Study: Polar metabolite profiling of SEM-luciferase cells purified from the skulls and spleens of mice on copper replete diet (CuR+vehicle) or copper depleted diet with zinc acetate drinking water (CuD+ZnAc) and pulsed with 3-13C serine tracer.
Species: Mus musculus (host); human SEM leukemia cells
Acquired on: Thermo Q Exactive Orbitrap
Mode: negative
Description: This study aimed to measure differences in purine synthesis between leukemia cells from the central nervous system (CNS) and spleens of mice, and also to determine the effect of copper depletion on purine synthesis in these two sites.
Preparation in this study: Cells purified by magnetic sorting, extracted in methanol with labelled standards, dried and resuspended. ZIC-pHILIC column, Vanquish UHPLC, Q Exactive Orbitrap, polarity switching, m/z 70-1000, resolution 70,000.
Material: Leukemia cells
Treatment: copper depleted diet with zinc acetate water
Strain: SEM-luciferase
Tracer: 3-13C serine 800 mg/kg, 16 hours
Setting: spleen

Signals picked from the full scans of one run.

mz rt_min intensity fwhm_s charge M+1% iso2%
322.046 9.52 3.4e5 6 - - -
200.021 9.52 3.3e5 45 - - -
459.907 9.52 2.5e5 16 - - -
275.980 9.52 2.4e5 12 - - -
201.005 9.54 2.0e6 23 - - -
191.031 9.54 1.0e6 15 - - -
175.033 9.54 9.6e5 9 - - -
249.026 9.54 4.2e5 28 - - -
251.042 9.54 3.3e5 23 - - -
294.084 9.54 3.2e5 44 - - -
479.087 9.54 3.1e5 16 - - -
243.028 9.55 2.3e6 12 - - -
557.080 9.55 1.6e6 13 1 25 -
102.028 9.55 8.1e5 28 - - -
231.052 9.55 3.9e5 29 - - -
320.063 9.55 3.9e5 26 - - -
114.020 9.55 3.6e5 66 - - -
171.103 9.55 3.1e5 21 - - -
561.051 9.55 2.4e5 8 - - -
160.026 9.55 2.3e5 9 - - -
183.030 9.55 2.2e5 26 - - -
198.004 9.55 2.1e5 9 - - -
539.068 9.57 3.2e6 13 1 20 -
332.040 9.57 1.3e6 13 - - -
224.057 9.57 2.8e5 10 - - -
769.082 9.57 2.6e5 10 - - -
283.068 9.57 2.5e5 8 - - -
335.018 9.57 2.5e5 17 - - -
352.974 9.57 2.2e5 13 - - -
96.970 9.59 3.1e6 5 - - -
112.988 9.59 2.3e6 38 - - -
292.021 9.59 1.2e6 14 - - -
354.022 9.59 1.1e6 16 - - -
523.074 9.59 1.1e6 16 1 31 -
197.978 9.59 9.6e5 26 - - -
193.036 9.59 7.3e5 53 - - -
274.010 9.59 7.1e5 13 - - -
755.079 9.59 7.0e5 20 - - -
310.032 9.59 7.0e5 9 - - -
85.004 9.59 5.2e5 23 - - -
495.041 9.59 5.2e5 9 - - -
454.573 9.59 3.6e5 14 - - -
372.032 9.59 2.7e5 15 - - -
267.074 9.61 1.4e6 15 - - -
350.051 9.61 8.3e5 14 - - -
270.039 9.61 7.2e5 9 - - -
369.023 9.61 6.9e5 15 - - -
381.982 9.61 4.1e5 17 - - -
695.091 9.61 3.6e5 12 - - -
269.213 9.61 3.4e5 52 - - -
239.035 9.61 3.3e5 12 - - -
365.010 9.61 3.0e5 22 - - -
189.005 9.61 2.4e5 17 - - -
127.001 9.61 2.3e5 20 - - -
273.977 9.61 2.2e5 6 - - -
205.036 9.61 1.8e5 20 - - -
173.017 9.63 3.1e6 13 2 16 -
481.041 9.63 1.4e6 13 2 48 -
323.079 9.63 6.3e5 17 - - -
141.009 9.63 5.5e5 18 - - -
275.126 9.63 4.1e5 9 - - -
440.999 9.63 3.4e5 18 - - -
243.063 9.63 2.1e5 8 - - -
100.041 9.65 1.5e6 44 - - -
377.035 9.65 1.0e6 15 2 32 -
219.052 9.65 4.8e5 13 - - -
422.051 9.65 4.1e5 12 - - -
288.050 9.65 3.8e5 17 - - -
276.988 9.65 3.5e5 58 - - -
756.082 9.65 3.0e5 13 - - -
461.076 9.65 3.0e5 18 - - -
417.054 9.65 2.9e5 20 - - -
197.912 9.65 2.8e5 68 - - -
201.041 9.65 2.5e5 17 - - -
211.025 9.65 2.5e5 15 - - -
138.002 9.65 2.5e5 9 - - -
276.073 9.65 2.2e5 13 - - -
208.018 9.67 1.3e6 17 - - -
555.064 9.67 1.2e6 12 1 22 -
444.034 9.67 1.0e6 12 - - -
217.990 9.67 4.5e5 18 - - -
510.042 9.67 4.4e5 14 - - -
209.020 9.67 4.4e5 16 - - -
263.042 9.67 3.9e5 21 - - -
704.092 9.67 2.5e5 7 - - -
303.014 9.69 2.9e6 15 - - -
140.007 9.69 1.0e6 17 - - -
314.029 9.69 6.8e5 14 - - -
316.045 9.69 6.1e5 16 - - -
338.027 9.69 4.6e5 20 - - -
247.968 9.69 2.5e5 23 - - -
231.028 9.69 2.5e5 8 - - -
291.036 9.69 1.7e5 9 - - -
415.038 9.71 1.4e6 13 - - -
370.017 9.71 7.9e5 12 - - -
154.981 9.71 6.7e5 21 - - -
149.028 9.71 4.0e5 15 - - -
421.025 9.71 3.6e5 14 - - -
285.026 9.71 3.3e5 39 - - -
771.097 9.71 2.8e5 8 - - -
161.994 9.73 1.2e6 17 - - -
399.043 9.73 1.1e6 17 - - -
351.094 9.73 4.6e5 20 - - -
139.004 9.73 4.6e5 39 - - -
114.056 9.73 3.6e5 64 - - -
200.974 9.73 3.6e5 16 - - -
197.972 9.73 3.3e5 17 - - -
180.005 9.73 3.2e5 21 - - -
139.967 9.73 2.9e5 14 - - -
437.020 9.73 2.8e5 9 - - -
175.989 9.73 2.5e5 12 - - -
241.961 9.73 2.3e5 6 - - -
107.996 9.73 1.8e5 6 - - -
156.013 9.73 1.7e5 13 - - -
227.961 9.73 1.4e5 12 - - -
146.046 9.75 3.1e6 18 - - -
132.031 9.75 1.6e6 33 - - -
228.997 9.75 1.4e6 14 - - -
140.018 9.75 8.2e5 15 - - -
175.033 9.75 7.8e5 10 - - -
121.041 9.75 3.1e5 40 - - -
199.025 9.75 2.9e5 35 - - -
76.012 9.75 2.9e5 10 - - -
173.082 9.75 2.5e5 60 - - -
135.051 9.75 1.8e5 15 - - -
278.061 9.77 3.3e5 22 - - -
167.035 9.77 2.2e5 8 - - -
241.036 9.77 1.7e5 15 - - -
427.042 9.77 1.7e5 14 - - -
157.015 9.78 1.3e6 29 - - -
197.996 9.78 8.0e5 20 - - -
400.991 9.78 5.9e5 10 - - -
198.005 9.78 3.2e5 8 - - -
173.046 9.78 3.2e5 59 - - -
287.042 9.78 2.3e5 13 - - -
101.061 9.78 2.2e5 14 - - -
236.106 9.78 2.1e5 8 - - -
219.979 9.80 1.5e6 23 - - -
445.018 9.80 1.2e6 10 - - -
379.009 9.80 4.5e5 7 - - -
223.025 9.80 2.8e5 44 - - -
189.022 9.80 1.6e5 8 - - -
259.971 9.82 2.5e6 12 - - -
229.012 9.82 1.1e6 21 - - -
602.989 9.82 4.7e5 21 - - -
201.052 9.82 2.2e5 13 - - -
128.010 9.82 2.2e5 40 - - -
229.036 9.82 2.1e5 9 - - -
171.140 9.82 2.1e5 50 - - -
422.028 9.84 2.0e6 14 - - -
335.967 9.84 5.9e5 12 - - -
185.010 9.84 4.7e5 62 - - -
246.975 9.84 4.3e5 22 - - -
183.013 9.84 4.2e5 31 - - -
455.925 9.84 3.2e5 17 - - -
453.994 9.84 2.9e5 13 - - -
125.901 9.84 2.3e5 23 - - -
175.087 9.84 2.2e5 37 - - -
715.984 9.84 2.1e5 6 - - -
279.073 9.84 2.0e5 36 - - -
116.072 9.84 2.0e5 13 - - -
424.043 9.86 1.5e6 18 - - -
357.949 9.86 9.4e5 14 - - -
175.033 9.86 6.4e5 15 - - -
428.059 9.86 4.1e5 12 - - -
280.036 9.86 3.8e5 21 - - -
310.979 9.86 3.2e5 22 - - -
323.049 9.86 2.5e5 13 - - -
411.049 9.86 2.4e5 13 - - -
541.086 9.86 2.4e5 22 - - -
153.031 9.86 2.2e5 138 - - -
103.004 9.88 1.8e6 17 - - -
288.997 9.88 1.5e6 15 1 9 -
292.924 9.88 1.1e6 13 - - -
307.008 9.88 6.9e5 14 - - -
175.019 9.88 6.6e5 14 - - -
98.974 9.88 6.4e5 17 - - -
273.002 9.88 6.2e5 18 - - -
132.947 9.88 6.0e5 13 - - -
304.992 9.88 5.6e5 10 - - -
326.975 9.88 5.0e5 14 - - -
521.060 9.88 4.6e5 18 - - -
230.968 9.88 2.5e5 17 - - -
205.000 9.88 2.4e5 24 - - -
200.998 9.88 1.9e5 10 - - -
156.013 9.88 1.7e5 7 - - -
216.929 9.90 2.6e6 17 - - -
314.906 9.90 1.2e6 16 - - -
158.926 9.90 8.4e5 15 - - -
420.023 9.90 7.3e5 10 - - -
412.884 9.90 5.6e5 15 - - -
140.036 9.90 5.5e5 60 - - -
396.972 9.90 5.5e5 26 - - -
136.962 9.90 4.6e5 23 - - -
407.084 9.90 3.9e5 38 - - -
421.041 9.90 2.9e5 23 - - -
357.000 9.90 2.8e5 8 - - -
376.042 9.90 2.8e5 13 - - -
180.031 9.90 2.4e5 14 - - -
495.081 9.90 2.3e5 22 - - -
260.993 9.90 2.2e5 18 - - -
334.881 9.90 2.2e5 8 - - -
574.964 9.90 2.0e5 8 - - -
672.941 9.90 2.0e5 7 - - -
196.951 9.90 2.0e5 6 - - -
322.046 9.92 2.6e6 14 - - -
174.947 9.92 1.0e6 25 - - -
118.952 9.92 1.0e6 31 - - -
129.056 9.92 3.1e5 61 - - -
163.077 9.92 2.0e5 7 - - -
168.031 9.92 1.9e5 14 - - -
202.036 9.92 1.8e5 18 - - -
333.060 9.94 1.5e6 14 - - -
261.110 9.94 4.8e5 14 - - -
433.944 9.94 3.3e5 9 - - -
198.005 9.94 3.1e5 10 - - -
246.043 9.94 2.5e5 51 - - -
493.065 9.94 2.4e5 15 - - -
304.983 9.94 2.3e5 8 - - -
185.969 9.94 2.3e5 101 - - -
171.103 9.94 1.8e5 13 - - -
492.944 9.96 1.7e6 17 1 20 -
259.023 9.96 1.5e6 16 - - -
392.017 9.96 5.4e5 10 - - -
578.961 9.96 5.2e5 35 - - -
96.973 9.96 4.8e5 16 - - -
362.042 9.96 2.2e5 16 - - -
393.013 9.98 1.8e6 12 1 12 -
395.029 9.98 1.3e6 14 1 20 -
337.042 9.98 5.8e5 22 - - -
394.032 9.98 4.7e5 12 - - -
336.063 9.98 4.1e5 12 - - -
154.004 9.98 3.9e5 31 - - -
135.971 9.98 3.6e5 73 - - -
254.914 9.98 3.4e5 22 - - -
294.180 9.98 3.2e5 68 - - -
499.202 9.98 2.6e5 16 - - -
352.974 9.98 2.5e5 39 - - -
245.007 9.98 2.0e5 14 - - -
511.076 9.98 1.9e5 9 - - -
377.018 10.00 3.0e6 12 1 10 -
161.046 10.00 9.3e5 23 - - -
198.918 10.00 8.8e5 20 - - -
197.997 10.00 8.1e5 29 - - -
177.004 10.00 7.9e5 16 - - -
270.987 10.00 6.2e5 23 - - -
175.034 10.00 5.7e5 17 - - -
321.002 10.00 4.1e5 132 - - -
423.079 10.00 3.2e5 24 - - -
361.023 10.02 9.8e5 14 - - -
197.978 10.02 9.6e5 38 - - -
376.022 10.02 7.8e5 13 - - -
334.031 10.02 6.5e5 14 - - -
360.027 10.02 2.4e5 15 - - -
248.980 10.02 1.6e5 13 - - -
319.012 10.03 1.5e6 12 1 18 -
350.043 10.03 7.5e5 13 - - -
133.019 10.03 6.1e5 12 - - -
294.985 10.03 4.2e5 9 - - -
229.036 10.03 2.6e5 31 - - -
211.025 10.03 1.9e5 12 - - -
392.051 10.03 1.6e5 18 - - -
351.039 10.05 3.0e6 13 1 14 -
252.974 10.05 3.7e5 14 - - -
159.011 10.05 2.4e5 13 - - -
135.051 10.05 2.3e5 15 - - -
299.016 10.05 2.2e5 17 - - -
481.066 10.05 2.0e5 25 - - -
166.051 10.05 1.7e5 12 - - -
130.051 10.05 1.6e5 8 - - -
348.027 10.07 1.6e6 22 - - -
332.032 10.07 1.6e6 13 - - -
309.047 10.07 7.7e5 19 - - -
119.017 10.07 3.5e5 12 - - -
137.028 10.07 2.8e5 10 - - -
463.074 10.07 2.5e5 18 - - -
222.063 10.07 2.2e5 12 - - -
140.983 10.07 2.0e5 7 - - -
335.033 10.07 1.9e5 7 - - -
138.002 10.07 1.8e5 8 - - -
154.994 10.07 1.8e5 10 - - -
274.026 10.09 1.9e6 8 - - -
303.037 10.09 1.8e6 29 1 14 35
350.027 10.09 8.2e5 20 1 23 -
221.061 10.09 8.1e5 13 - - -
318.016 10.09 5.6e5 10 - - -
308.993 10.09 2.8e5 13 - - -
314.021 10.09 2.7e5 9 - - -
377.074 10.09 2.6e5 27 - - -
236.989 10.09 1.8e5 9 - - -
241.218 10.09 1.4e5 8 - - -
317.033 10.11 2.8e6 14 1 14 -
315.017 10.11 9.5e5 15 1 16 -
133.020 10.11 8.8e5 15 - - -
316.037 10.11 7.7e5 15 - - -
373.024 10.11 4.8e5 21 - - -
301.021 10.11 4.4e5 17 - - -
133.056 10.11 3.0e5 13 - - -
235.046 10.11 2.7e5 45 - - -
100.004 10.11 2.0e5 7 - - -
308.035 10.11 1.9e5 8 - - -
167.005 10.11 1.7e5 7 - - -
273.073 10.11 1.5e5 8 - - -
155.036 10.11 1.4e5 10 - - -
174.013 10.13 1.0e6 23 - - -
467.037 10.13 4.4e5 13 - - -
132.972 10.13 2.5e5 14 - - -
133.023 10.13 2.2e5 9 - - -
365.976 10.13 1.7e5 15 - - -
112.004 10.13 1.7e5 9 - - -
281.052 10.13 1.6e5 8 - - -
185.046 10.13 1.5e5 7 - - -
293.052 10.15 3.0e5 50 - - -
125.901 10.15 2.8e5 17 - - -
196.062 10.15 2.4e5 28 - - -
164.036 10.15 2.1e5 147 - - -
168.031 10.15 1.8e5 9 - - -
417.069 10.15 1.5e5 14 - - -
129.092 10.15 1.4e5 13 - - -
129.015 10.15 1.4e5 9 - - -
170.994 10.17 3.4e6 15 1 6 -
307.032 10.17 1.3e6 14 - - -
141.020 10.17 5.5e5 35 - - -
273.026 10.17 2.5e5 15 - - -
362.994 10.17 2.2e5 15 - - -
465.071 10.17 2.1e5 13 - - -
381.032 10.17 2.1e5 40 - - -
190.012 10.17 1.8e5 17 - - -
565.014 10.17 1.7e5 9 - - -
395.084 10.17 1.7e5 17 - - -
380.065 10.19 7.8e5 12 - - -
480.984 10.19 7.2e5 13 - - -
461.059 10.19 4.6e5 16 - - -
568.983 10.19 4.4e5 22 - - -
153.991 10.19 4.3e5 9 - - -
382.552 10.19 3.9e5 17 - - -
263.041 10.19 3.2e5 17 - - -
347.027 10.19 2.4e5 13 - - -
323.063 10.21 3.2e6 35 1 16 -
168.991 10.21 5.9e5 10 - - -
250.973 10.21 4.1e5 15 - - -
172.002 10.21 3.6e5 21 - - -
349.042 10.21 2.6e5 10 - - -
277.038 10.21 2.5e5 16 - - -
175.062 10.21 2.0e5 23 - - -
218.031 10.21 1.8e5 8 - - -
200.021 10.21 1.4e5 7 - - -
393.038 10.21 1.3e5 12 - - -
629.139 10.23 8.8e5 14 1 23 -
257.031 10.23 5.7e5 12 - - -
502.953 10.23 5.3e5 15 - - -
175.019 10.23 4.6e5 16 - - -
213.041 10.23 3.7e5 10 - - -
391.090 10.23 2.9e5 21 - - -
197.911 10.23 2.7e5 15 - - -
493.066 10.23 2.6e5 22 - - -
167.035 10.23 2.4e5 14 - - -
80.965 10.25 1.6e6 126 - - -
197.978 10.25 9.3e5 23 - - -
365.085 10.25 5.3e5 15 - - -
195.030 10.25 3.7e5 17 - - -
401.017 10.25 3.5e5 7 - - -
409.033 10.25 2.3e5 23 - - -
199.025 10.25 2.3e5 22 - - -
197.972 10.25 2.2e5 9 - - -
379.069 10.25 2.1e5 14 - - -
194.047 10.25 1.9e5 8 - - -
537.055 10.25 1.8e5 10 - - -
156.013 10.25 1.8e5 13 - - -
124.004 10.25 1.5e5 12 - - -
157.015 10.27 1.1e6 101 - - -
389.018 10.27 7.2e5 13 - - -
289.034 10.27 6.0e5 13 - - -
198.005 10.27 3.1e5 13 - - -
451.074 10.27 2.3e5 16 - - -
203.068 10.27 1.9e5 14 - - -
201.077 10.27 1.6e5 10 - - -
279.036 10.27 1.3e5 7 - - -
477.071 10.29 5.7e5 20 - - -
247.047 10.29 4.8e5 14 - - -
125.036 10.29 2.7e5 44 - - -
405.013 10.29 2.4e5 8 - - -
394.017 10.29 2.2e5 12 - - -
180.031 10.29 1.8e5 21 - - -
249.062 10.30 4.4e5 17 - - -
136.004 10.30 1.9e5 24 - - -
263.005 10.30 1.7e5 6 - - -
465.089 10.30 1.7e5 8 - - -
140.983 10.30 1.6e5 8 - - -
130.088 10.30 1.5e5 20 - - -
197.978 10.32 9.6e5 27 - - -
392.017 10.32 4.6e5 16 - - -
226.997 10.32 2.2e5 9 - - -
177.020 10.32 1.7e5 17 - - -
113.036 10.32 1.5e5 20 - - -
88.988 10.34 2.0e6 16 - - -
326.974 10.34 9.7e5 12 - - -
602.989 10.34 7.3e5 32 - - -
149.010 10.34 2.8e5 10 - - -
399.043 10.34 2.7e5 34 - - -
